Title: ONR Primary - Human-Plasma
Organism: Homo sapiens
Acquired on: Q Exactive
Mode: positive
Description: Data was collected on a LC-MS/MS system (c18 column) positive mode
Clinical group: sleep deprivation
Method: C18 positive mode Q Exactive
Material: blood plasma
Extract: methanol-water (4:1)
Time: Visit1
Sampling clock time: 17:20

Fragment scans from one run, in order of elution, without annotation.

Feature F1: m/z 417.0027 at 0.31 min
(381.0258, 100); (359.0440, 9); (337.0358, 4); (323.0198, 9); (269.0476, 4); (255.0328, 11); (199.9905, 32); (80.9480, 4)

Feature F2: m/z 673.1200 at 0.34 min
(381.0260, 35); (338.0649, 6); (337.0617, 100); (315.0795, 71); (279.0551, 5); (204.0237, 9); (203.0764, 6); (199.9904, 9)

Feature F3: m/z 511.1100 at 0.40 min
(349.0558, 5); (331.0449, 100); (305.0645, 18); (287.0547, 49); (269.0440, 6); (243.0656, 18); (225.0550, 14)

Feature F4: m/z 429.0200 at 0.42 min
(332.0489, 8); (331.0445, 100); (305.0650, 20); (287.0547, 50); (269.0440, 18); (261.0761, 7); (243.0653, 34); (225.0548, 23); (199.0750, 6); (56.9652, 8)

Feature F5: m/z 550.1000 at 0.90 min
(302.0211, 9); (206.2015, 9); (205.0980, 12); (188.0708, 100); (146.0595, 10); (88.0333, 8); (53.9440, 5)

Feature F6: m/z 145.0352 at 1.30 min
(122.0191, 100); (118.0650, 18); (102.9701, 6); (97.0075, 12); (84.9597, 22)

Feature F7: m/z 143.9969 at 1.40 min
(122.0192, 39); (120.9809, 13); (120.0236, 28); (102.9703, 24); (97.0076, 12); (84.9598, 100)

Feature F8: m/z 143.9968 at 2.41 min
(122.0192, 58); (120.9807, 12); (120.0236, 39); (102.9703, 20); (97.0076, 16); (84.9598, 100)

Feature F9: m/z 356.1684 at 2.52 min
(356.1696, 100); (346.2510, 3); (345.3346, 4); (262.8962, 3); (230.1207, 3); (150.8831, 3); (148.8544, 3); (129.1725, 3); (128.1544, 3); (56.9053, 2)

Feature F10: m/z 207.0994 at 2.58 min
(207.0993, 100); (197.8605, 5); (149.0591, 7); (143.9968, 31); (125.9861, 9); (120.9811, 5); (102.9702, 30); (97.8758, 4); (84.9597, 100); (74.0463, 5)

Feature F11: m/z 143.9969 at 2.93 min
(122.0192, 73); (120.9807, 10); (120.0235, 46); (102.9702, 25); (97.0076, 21); (84.9598, 100); (78.9971, 4)

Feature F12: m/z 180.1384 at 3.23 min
(180.1380, 77); (140.0682, 6); (134.0123, 36); (121.1011, 6); (116.9718, 19); (116.0018, 42); (97.9913, 35); (56.9652, 100)

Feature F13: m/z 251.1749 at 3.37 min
(251.1754, 100); (232.9290, 9); (85.0646, 9); (83.0493, 45); (69.0450, 74)

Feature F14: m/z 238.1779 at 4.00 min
(238.1776, 100); (228.2433, 3); (95.0852, 3); (69.0450, 28)

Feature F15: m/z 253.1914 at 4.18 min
(253.1935, 77); (251.1052, 6); (156.8638, 5); (96.0935, 5); (69.0450, 100)

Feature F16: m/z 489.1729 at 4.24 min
(444.1422, 8); (443.1399, 100); (425.1291, 35); (407.1194, 12); (363.1833, 13); (345.1742, 20); (327.1651, 6); (215.9583, 5); (213.9682, 7); (195.9592, 10); (190.9536, 21); (172.9422, 49)

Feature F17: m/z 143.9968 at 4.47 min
(122.0192, 100); (121.9662, 40); (120.9808, 10); (120.0235, 34); (102.9704, 22); (97.0075, 19); (88.0231, 32); (84.9598, 80); (79.0180, 35); (62.9294, 7); (60.9581, 8); (56.9652, 7)

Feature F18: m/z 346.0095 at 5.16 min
(302.0182, 33); (244.7895, 8); (193.0714, 9); (130.9666, 11); (116.9506, 8); (114.9350, 10); (112.0994, 100); (105.0757, 7); (80.9476, 8); (72.9372, 7); (70.0653, 8)

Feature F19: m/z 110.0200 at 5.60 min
(96.0093, 15); (87.0041, 100); (77.9988, 5); (67.0546, 5)

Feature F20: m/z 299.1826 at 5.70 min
(299.1809, 100); (271.1435, 16); (261.7728, 8); (255.2168, 7); (241.9338, 8); (210.1485, 7); (96.9234, 8)

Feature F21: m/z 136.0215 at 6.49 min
(136.0214, 100); (119.0853, 3); (109.0757, 9); (107.0855, 3); (107.0492, 3); (95.0853, 3); (95.0601, 5); (93.0697, 5); (81.0702, 3); (79.0541, 4); (70.9421, 4)

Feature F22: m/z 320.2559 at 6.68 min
(320.2561, 100); (301.9989, 7); (129.1626, 7); (122.1241, 7); (102.0945, 6); (80.9479, 11)

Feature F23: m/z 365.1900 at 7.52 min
(347.2942, 6); (337.1668, 5); (320.1606, 5); (319.1563, 87); (301.1458, 100); (299.1299, 24); (283.1342, 7); (281.1205, 23); (279.1033, 15); (72.9372, 4)

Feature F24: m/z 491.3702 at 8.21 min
(491.3712, 100); (379.1693, 9); (375.3036, 9); (312.2228, 8); (289.8448, 8); (269.1488, 34); (268.1414, 16); (211.0701, 14); (112.9565, 7); (82.8986, 8); (77.9691, 12); (57.0704, 31); (50.9136, 5)

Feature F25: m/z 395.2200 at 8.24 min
(367.1990, 18); (349.1896, 62); (331.1783, 100); (330.1797, 19); (313.1662, 30); (209.0832, 15); (203.0211, 25); (199.0262, 19); (195.0675, 15); (191.0215, 17); (189.0053, 69); (187.0261, 17); (177.0063, 32); (174.9900, 61); (173.0108, 52); (170.9953, 16); (158.9951, 27); (145.0159, 23); (142.9999, 8); (131.0000, 16); (116.9847, 20); (116.9718, 36)

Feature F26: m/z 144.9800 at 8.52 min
(144.9822, 4); (121.9661, 100); (103.9554, 10); (62.9294, 20)

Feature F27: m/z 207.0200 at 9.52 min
(184.0010, 10); (165.9906, 4); (133.9746, 28); (116.9722, 7); (115.9640, 100)

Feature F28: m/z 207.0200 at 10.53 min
(184.0015, 11); (165.9910, 6); (133.9745, 38); (116.9725, 6); (115.9640, 100)

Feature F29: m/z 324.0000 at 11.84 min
(324.0009, 23); (282.9984, 6); (278.8522, 43); (264.9877, 100); (259.8975, 6); (239.0095, 10); (237.9999, 8); (212.9680, 20); (198.9538, 34); (196.9981, 8); (196.9378, 9); (190.1853, 5); (181.9510, 13); (158.9589, 21); (153.1468, 5); (107.0578, 10); (83.0258, 5)

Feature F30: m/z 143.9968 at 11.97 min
(122.0192, 32); (121.9662, 100); (120.9807, 8); (120.9649, 26); (120.0237, 8); (118.9671, 4); (116.9721, 4); (103.9556, 9); (102.9702, 18); (97.0076, 4); (88.0232, 55); (84.9598, 75); (79.0181, 83); (70.0128, 10); (62.9295, 18); (61.9282, 5); (60.9581, 8); (56.9653, 12)

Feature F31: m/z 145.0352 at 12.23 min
(122.0192, 100); (121.9661, 44); (97.0077, 9); (84.9598, 14); (62.9294, 8)
